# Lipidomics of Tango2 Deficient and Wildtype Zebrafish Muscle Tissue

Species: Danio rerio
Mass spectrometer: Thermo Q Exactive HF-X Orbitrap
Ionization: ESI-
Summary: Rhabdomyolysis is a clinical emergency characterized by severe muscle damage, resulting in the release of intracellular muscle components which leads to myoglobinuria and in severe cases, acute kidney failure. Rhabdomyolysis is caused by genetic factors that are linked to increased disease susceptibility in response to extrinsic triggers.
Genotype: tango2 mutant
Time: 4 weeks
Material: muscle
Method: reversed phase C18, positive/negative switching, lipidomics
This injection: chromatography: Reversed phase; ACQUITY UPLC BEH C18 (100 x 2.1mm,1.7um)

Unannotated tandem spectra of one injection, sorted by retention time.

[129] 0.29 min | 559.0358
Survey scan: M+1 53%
#;mass;Rel. Int.
1;184.7756;1
2;193.2031;1
3;225.8956;1
4;295.0434;2
5;444.5204;2
6;471.0247;2
7;517.3945;1
8;539.0246;2
9;559.0358;100

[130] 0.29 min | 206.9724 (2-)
#;mass;Rel. Int.
1;75.0023;5
2;118.9922;52
3;125.8725;29
4;126.8727;3
5;127.8695;50
6;157.8625;6
7;159.8596;13
8;162.8384;20
9;162.9824;100
10;163.8464;21
11;206.9719;27

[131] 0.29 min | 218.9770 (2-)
#;mass;Rel. Int.
1;60.5700;26
2;61.9873;27
3;127.8692;54
4;128.8698;46
5;129.8666;95
6;154.9920;16
7;160.8416;76
8;161.8565;37
9;166.8654;16
10;174.9895;100
11;175.0367;29
12;178.9914;20
13;184.8766;28
14;198.9821;50
15;198.9997;18
16;201.8346;81
17;201.8799;23
18;202.8879;19
19;237.8548;16

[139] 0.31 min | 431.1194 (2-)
#;mass;Rel. Int.
1;51.1158;7
2;60.5694;13
3;97.5872;6
4;101.2380;8
5;152.9956;12
6;173.0583;34
7;187.0974;9
8;189.4645;7
9;199.0373;67
10;219.0470;15
11;219.0715;18
12;231.0756;100
13;390.9987;14
14;411.0053;28
15;431.1205;16

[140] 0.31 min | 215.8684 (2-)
#;mass;Rel. Int.
1;125.8725;100
2;126.8806;7
3;157.8626;33
4;170.8706;5

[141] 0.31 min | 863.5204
#;mass;Rel. Int.
1;99.9176;23
2;119.9888;20
3;132.9744;20
4;169.8822;20
5;172.2115;23
6;213.0145;50
7;219.0566;100
8;259.1113;24
9;265.1544;22
10;357.4084;20
11;621.6055;24

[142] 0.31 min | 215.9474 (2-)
#;mass;Rel. Int.
1;125.8724;100
2;126.8804;8
3;157.8625;28
4;170.8710;4

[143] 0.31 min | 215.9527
#;mass;Rel. Int.
1;1783.9540;56
2;2151.1653;56
3;3346.8057;72
4;5630.0537;100

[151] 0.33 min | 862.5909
#;mass;Rel. Int.
1;60.9279;76
2;60.9308;48
3;112.1332;40
4;213.0147;95
5;301.7112;84
6;378.9497;49
7;435.0201;49
8;628.3212;42
9;675.3297;48
10;711.0325;100
11;714.6779;47

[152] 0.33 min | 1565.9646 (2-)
#;mass;Rel. Int.
1;181.0414;19
2;219.2657;29
3;219.2845;100
4;232.0943;20
5;234.1269;21
6;296.5783;20
7;494.7266;22
8;943.3875;22

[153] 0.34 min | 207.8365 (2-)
#;mass;Rel. Int.
1;125.8725;54
2;127.8695;100
3;157.8625;14
4;159.8596;29
5;162.8386;43
6;163.8465;40
7;163.9853;4
8;207.8379;5
9;218.0172;4

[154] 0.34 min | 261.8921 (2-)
#;mass;Rel. Int.
1;60.6217;5
2;60.6250;5
3;158.3233;3
4;160.8420;13
5;166.8661;4
6;184.8767;5
7;202.8879;11
8;210.8925;11
9;217.5643;14
10;217.5896;7
11;219.8454;100
12;220.8524;6
13;223.8396;53
14;224.9085;11
15;225.8372;4
16;228.9027;20
17;242.9182;17
18;246.8689;43
19;261.8922;57
20;272.7723;3
21;273.5926;4
22;279.8584;11

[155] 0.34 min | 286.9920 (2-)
#;mass;Rel. Int.
1;51.7246;2
2;56.0313;2
3;60.6226;4
4;60.8435;2
5;76.7462;2
6;114.3927;2
7;128.9405;2
8;153.7246;2
9;200.9965;2
10;217.5713;14
11;236.9952;6
12;246.9995;3
13;266.9849;14
14;286.9927;100
15;305.0027;5

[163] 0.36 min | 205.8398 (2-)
#;mass;Rel. Int.
1;125.8725;100
2;157.8626;28
3;160.8417;28
4;161.8495;26
5;162.9827;3
6;205.8405;3

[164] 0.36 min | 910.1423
#;mass;Rel. Int.
1;92.0718;24
2;103.9768;22
3;137.0699;22
4;143.1597;29
5;218.9795;100
6;837.8353;22
7;910.1359;28

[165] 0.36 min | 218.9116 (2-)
#;mass;Rel. Int.
1;60.5797;22
2;127.8691;45
3;128.8699;41
4;129.8664;68
5;159.8598;14
6;160.8418;64
7;161.8576;16
8;170.9860;17
9;174.9895;100
10;175.0377;23
11;178.9921;17
12;184.8762;31
13;190.9927;19
14;198.9811;27
15;198.9994;30
16;201.8343;63
17;201.8796;30
18;202.8867;34

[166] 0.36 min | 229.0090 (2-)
#;mass;Rel. Int.
1;60.5852;2
2;73.7355;1
3;80.9158;25
4;92.9948;2
5;99.9252;1
6;125.8725;11
7;144.4093;1
8;150.9418;1
9;152.7935;1
10;157.8629;3
11;167.1435;1
12;181.8974;10
13;182.8279;2
14;182.9550;2
15;184.8757;1
16;188.9969;2
17;202.8867;3
18;204.8843;3
19;209.0039;4
20;218.5125;2
21;218.5383;6
22;229.0098;100

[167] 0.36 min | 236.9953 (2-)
#;mass;Rel. Int.
1;60.5838;12
2;112.4857;6
3;134.8643;7
4;136.8624;17
5;167.8634;5
6;170.9875;6
7;216.9903;38
8;218.5083;10
9;218.5331;17
10;236.9971;100
11;244.2578;6
12;249.2764;6

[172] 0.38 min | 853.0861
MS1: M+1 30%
#;mass;Rel. Int.
1;60.9208;15
2;60.9243;12
3;74.8793;7
4;117.9233;8
5;213.0146;16
6;701.4679;8
7;744.7476;9
8;853.0899;100

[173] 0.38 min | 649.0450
#;mass;Rel. Int.
1;112.0581;1
2;213.0143;3
3;215.1591;14
4;229.0166;1
5;327.0050;1
6;347.0094;2
7;350.0250;1
8;367.0196;2
9;387.0270;2
10;435.0233;20
11;435.0810;1
12;486.0011;1
13;509.3690;1
14;580.0514;2
15;629.0422;3
16;642.6799;1
17;649.0464;100

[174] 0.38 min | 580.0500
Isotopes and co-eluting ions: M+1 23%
#;mass;Rel. Int.
1;60.9252;1
2;71.0842;1
3;140.0568;1
4;215.0050;1
5;215.0302;9
6;235.8981;1
7;347.0296;1
8;367.0363;9
9;491.0465;1
10;511.0432;1
11;559.0342;2
12;560.0413;1
13;573.6151;1
14;580.0501;100

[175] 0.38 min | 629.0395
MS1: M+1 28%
#;mass;Rel. Int.
1;238.1544;1
2;331.6787;1
3;412.3273;2
4;468.3700;1
5;481.0145;1
6;540.0465;1
7;609.0343;2
8;629.0394;100

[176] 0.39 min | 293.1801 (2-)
#;mass;Rel. Int.
1;57.0102;2
2;58.7656;2
3;60.6270;4
4;66.4826;2
5;91.5327;2
6;96.9592;54
7;103.9189;3
8;108.8753;2
9;132.2731;2
10;217.4750;11
11;252.9893;2
12;293.1798;100

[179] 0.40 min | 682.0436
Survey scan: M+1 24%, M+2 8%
#;mass;Rel. Int.
1;60.9223;8
2;92.9952;5
3;143.0105;22
4;213.0148;40
5;229.0083;5
6;239.0109;7
7;270.9286;4
8;301.7046;7
9;453.0335;100
10;574.3458;3
11;650.0524;7
12;682.0448;50

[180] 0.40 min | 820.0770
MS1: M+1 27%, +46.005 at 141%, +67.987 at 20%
#;mass;Rel. Int.
1;60.9191;18
2;162.0167;14
3;393.2411;13
4;820.0764;100

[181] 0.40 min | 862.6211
#;mass;Rel. Int.
1;60.9218;100
2;213.0154;83
3;438.2381;69
4;702.6563;100

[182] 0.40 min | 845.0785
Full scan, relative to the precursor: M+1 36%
#;mass;Rel. Int.
1;60.9229;81
2;178.0982;33
3;316.2628;40
4;690.9393;34
5;702.6292;66
6;845.0723;100

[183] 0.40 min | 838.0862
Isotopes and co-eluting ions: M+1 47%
#;mass;Rel. Int.
1;60.9186;48
2;60.9222;42
3;150.0293;25
4;702.6174;42
5;838.0835;100

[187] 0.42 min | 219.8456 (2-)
#;mass;Rel. Int.
1;129.8666;3
2;160.8416;3
3;161.8568;1
4;181.8978;1
5;184.8762;1
6;201.8349;2
7;201.8792;1
8;202.8875;2
9;219.8456;100

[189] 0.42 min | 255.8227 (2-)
#;mass;Rel. Int.
1;219.8455;100

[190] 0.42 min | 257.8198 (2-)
#;mass;Rel. Int.
1;219.8456;48
2;221.8425;100

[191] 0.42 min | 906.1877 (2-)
#;mass;Rel. Int.
1;101.8592;53
2;104.5804;59
3;134.6630;48
4;156.2747;45
5;301.7103;88
6;306.7592;47
7;546.2591;47
8;702.6257;100
9;837.6999;52
10;894.5367;53

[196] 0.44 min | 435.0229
#;mass;Rel. Int.
1;60.9221;1
2;60.9253;1
3;152.9953;1
4;327.0070;3
5;347.0117;2
6;367.0202;1
7;415.0189;3
8;435.0234;100

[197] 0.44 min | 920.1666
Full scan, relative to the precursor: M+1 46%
#;mass;Rel. Int.
1;178.0301;25
2;219.0635;100
3;224.0619;24
4;261.8994;26
5;555.3964;26
6;565.0516;30
7;606.9299;25
8;733.9749;26
9;885.3911;27
10;920.1722;56

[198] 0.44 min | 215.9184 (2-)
#;mass;Rel. Int.
1;125.8725;100
2;126.8805;8
3;157.8626;31
4;170.8709;4

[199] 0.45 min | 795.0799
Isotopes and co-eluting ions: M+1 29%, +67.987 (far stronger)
#;mass;Rel. Int.
1;216.9797;41
2;217.0061;93
3;301.7032;33
4;342.0056;16
5;380.8357;18
6;795.0764;100

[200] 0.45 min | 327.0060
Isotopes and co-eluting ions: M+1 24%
#;mass;Rel. Int.
1;120.8612;2
2;136.9085;3
3;204.0905;2
4;216.9728;5
5;217.0000;7
6;272.2554;1
7;286.9926;10
8;307.0004;26
9;327.0056;100

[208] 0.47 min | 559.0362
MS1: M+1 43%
#;mass;Rel. Int.
1;60.7888;2
2;69.7969;1
3;123.2623;1
4;215.5706;16
5;228.9521;1
6;539.0270;3
7;559.0358;100

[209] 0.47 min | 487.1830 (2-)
#;mass;Rel. Int.
1;57.4019;8
2;58.6709;7
3;60.5705;10
4;73.0397;70
5;85.0394;11
6;93.7497;8
7;151.6623;9
8;173.0583;10
9;186.7799;8
10;219.0696;23
11;219.0948;15
12;259.1067;100
13;267.7279;9
14;403.2221;9
15;487.1845;64

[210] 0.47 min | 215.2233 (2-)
#;mass;Rel. Int.
1;122.8932;5
2;125.8725;100
3;126.8802;8
4;157.8626;31
5;170.8705;4
6;186.8974;4
7;219.0776;3

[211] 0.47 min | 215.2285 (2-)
#;mass;Rel. Int.
1;122.8932;6
2;125.8724;100
3;126.8802;7
4;157.8625;30
5;170.8707;3
6;186.8978;5

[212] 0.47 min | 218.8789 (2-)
#;mass;Rel. Int.
1;60.5705;31
2;61.9873;31
3;74.6316;15
4;85.5116;16
5;90.8999;16
6;127.8694;48
7;128.8700;58
8;129.8665;89
9;147.0806;17
10;160.8415;65
11;161.8562;41
12;170.9867;31
13;172.8837;16
14;174.9898;100
15;175.0371;24
16;178.9920;22
17;190.9932;16
18;198.9814;39
19;198.9996;37
20;201.8349;80
21;201.8796;24
22;202.8863;35

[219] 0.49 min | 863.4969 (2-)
#;mass;Rel. Int.
1;60.9089;12
2;82.4538;7
3;96.4012;7
4;213.0139;14
5;215.0491;14
6;215.0741;100
7;244.7938;8
8;381.1349;7
9;741.6664;8

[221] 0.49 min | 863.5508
#;mass;Rel. Int.
1;193.0080;11
2;213.0145;100
3;214.0181;6
4;217.2577;7
5;347.0116;18
6;367.0168;18
7;368.0250;5
8;387.0260;11
9;405.0166;5
10;407.0308;5
11;425.0224;3
12;435.0231;38
13;436.0285;5
14;475.0397;4
15;580.0491;11
16;629.0377;5
17;649.0466;4
18;650.0535;8
19;682.0438;6

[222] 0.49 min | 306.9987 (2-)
#;mass;Rel. Int.
1;60.5690;4
2;65.5225;2
3;65.9535;2
4;67.0566;2
5;92.1373;2
6;129.1984;2
7;219.0603;11
8;266.9878;3
9;273.3058;2
10;286.9926;27
11;306.9995;100

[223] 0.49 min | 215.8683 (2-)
#;mass;Rel. Int.
1;125.8725;100
2;126.8805;8
3;157.8625;32
4;170.8704;4

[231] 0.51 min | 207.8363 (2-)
#;mass;Rel. Int.
1;125.8725;56
2;127.8695;100
3;157.8627;16
4;159.8596;32
5;162.8387;45
6;163.8465;40
7;207.8375;6
8;218.0129;4

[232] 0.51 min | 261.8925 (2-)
#;mass;Rel. Int.
1;55.3750;3
2;60.5708;4
3;65.5525;3
4;106.6589;4
5;118.5699;3
6;160.8418;9
7;184.8767;7
8;202.8870;7
9;210.8925;10
10;218.9668;12
11;219.8455;100
12;220.8530;11
13;223.8392;56
14;224.9081;7
15;225.8351;6
16;228.9036;20
17;242.9196;24
18;246.8697;38
19;261.8932;53
20;279.8577;13

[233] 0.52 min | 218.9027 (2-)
#;mass;Rel. Int.
1;60.6015;39
2;61.9873;36
3;63.0423;21
4;127.8694;69
5;128.8698;47
6;129.8665;99
7;132.9896;25
8;159.8601;22
9;160.8415;77
10;160.8613;21
11;161.8562;36
12;166.8665;19
13;170.9866;49
14;174.9892;100
15;175.0377;41
16;178.9919;29
17;184.8767;35
18;198.9816;42
19;199.0002;22
20;201.8352;97
21;201.8795;35
22;202.8863;32

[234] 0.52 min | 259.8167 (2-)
#;mass;Rel. Int.
1;216.7536;13
2;217.8510;3
3;221.8425;100
4;223.8394;62

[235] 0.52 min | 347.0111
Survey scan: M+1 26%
#;mass;Rel. Int.
1;74.9294;2
2;162.8374;3
3;307.0007;13
4;327.0065;24
5;347.0119;100

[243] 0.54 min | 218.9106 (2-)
#;mass;Rel. Int.
1;60.5628;21
2;61.9873;24
3;127.8693;52
4;128.8702;40
5;129.8664;79
6;132.9902;28
7;160.8417;86
8;161.8560;40
9;170.9875;29
10;172.8816;20
11;174.9894;100
12;175.0374;34
13;178.9920;25
14;184.8763;37
15;198.9815;47
16;198.9998;36
17;201.8348;41
18;201.8788;42
19;202.8872;46

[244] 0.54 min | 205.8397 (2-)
#;mass;Rel. Int.
1;125.8725;100
2;157.8626;28
3;160.8417;30
4;161.8496;27
5;162.9825;4
6;205.8404;4

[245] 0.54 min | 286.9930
#;mass;Rel. Int.
1;58.0360;2
2;59.0240;3
3;178.9940;3
4;201.1703;2
5;206.9866;2
6;216.9890;2
7;218.9728;10
8;226.9922;3
9;236.9956;6
10;246.9990;3
11;266.9842;10
12;286.9929;100

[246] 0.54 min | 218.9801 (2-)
#;mass;Rel. Int.
1;60.9291;29
2;61.9873;18
3;127.8692;54
4;128.8697;30
5;129.8666;100
6;160.8419;86
7;161.8562;44
8;170.9865;30
9;174.9900;91
10;175.0367;27
11;178.9927;21
12;184.8765;23
13;198.9817;35
14;198.9995;35
15;201.8353;72
16;201.8786;28
17;202.8870;39

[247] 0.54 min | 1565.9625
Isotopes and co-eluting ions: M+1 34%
#;mass;Rel. Int.
1;120.0521;25
2;203.4775;28
3;219.6199;30
4;284.4878;30
5;301.6554;100
6;435.6945;34
7;539.6866;30
8;609.0450;31
9;633.8022;32
10;710.6297;62
11;710.7698;56

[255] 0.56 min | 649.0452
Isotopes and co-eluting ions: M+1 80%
#;mass;Rel. Int.
1;60.9218;2
2;60.9248;2
3;96.9834;1
4;175.0174;1
5;213.0145;4
6;327.0059;2
7;367.0199;1
8;387.0218;2
9;425.7108;1
10;435.0238;20
11;559.0315;1
12;579.0204;1
13;580.0529;2
14;629.0338;4
15;649.0460;100

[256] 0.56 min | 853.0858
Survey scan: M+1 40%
#;mass;Rel. Int.
1;65.9894;7
2;119.9389;7
3;213.0145;19
4;215.1511;100
5;301.7066;11
6;392.1364;7
7;577.2382;7
8;580.7551;7
9;853.0892;83

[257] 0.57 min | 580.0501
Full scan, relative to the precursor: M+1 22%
#;mass;Rel. Int.
1;60.9259;1
2;60.9289;1
3;108.8987;1
4;115.0227;1
5;190.9465;1
6;191.0622;1
7;215.0148;8
8;215.0405;2
9;260.0333;1
10;300.7573;1
11;347.0300;1
12;367.0357;7
13;367.9657;1
14;398.0735;1
15;471.0280;1
16;491.0445;2
17;559.0338;2
18;560.0470;2
19;580.0501;100

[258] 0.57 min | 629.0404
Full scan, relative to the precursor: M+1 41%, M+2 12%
#;mass;Rel. Int.
1;60.9229;3
2;60.9259;2
3;192.1035;1
4;416.0364;2
5;451.2720;1
6;501.0188;1
7;527.2836;1
8;609.0405;3
9;629.0392;100

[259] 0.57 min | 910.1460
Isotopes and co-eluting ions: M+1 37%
#;mass;Rel. Int.
1;82.4606;44
2;83.7754;45
3;102.4697;44
4;137.0246;44
5;203.1181;41
6;268.3747;42
7;703.1370;100

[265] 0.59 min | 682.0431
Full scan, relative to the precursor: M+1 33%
#;mass;Rel. Int.
1;60.9221;7
2;92.9948;6
3;143.0106;23
4;213.0143;37
5;229.0106;5
6;240.1805;3
7;301.7092;7
8;453.0336;100
9;650.0538;11
10;682.0426;47

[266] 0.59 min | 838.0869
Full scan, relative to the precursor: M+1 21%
#;mass;Rel. Int.
1;60.9179;23
2;60.9218;45
3;117.0243;22
4;175.1168;19
5;512.8696;26
6;701.8245;30
7;701.9554;30
8;838.0872;100
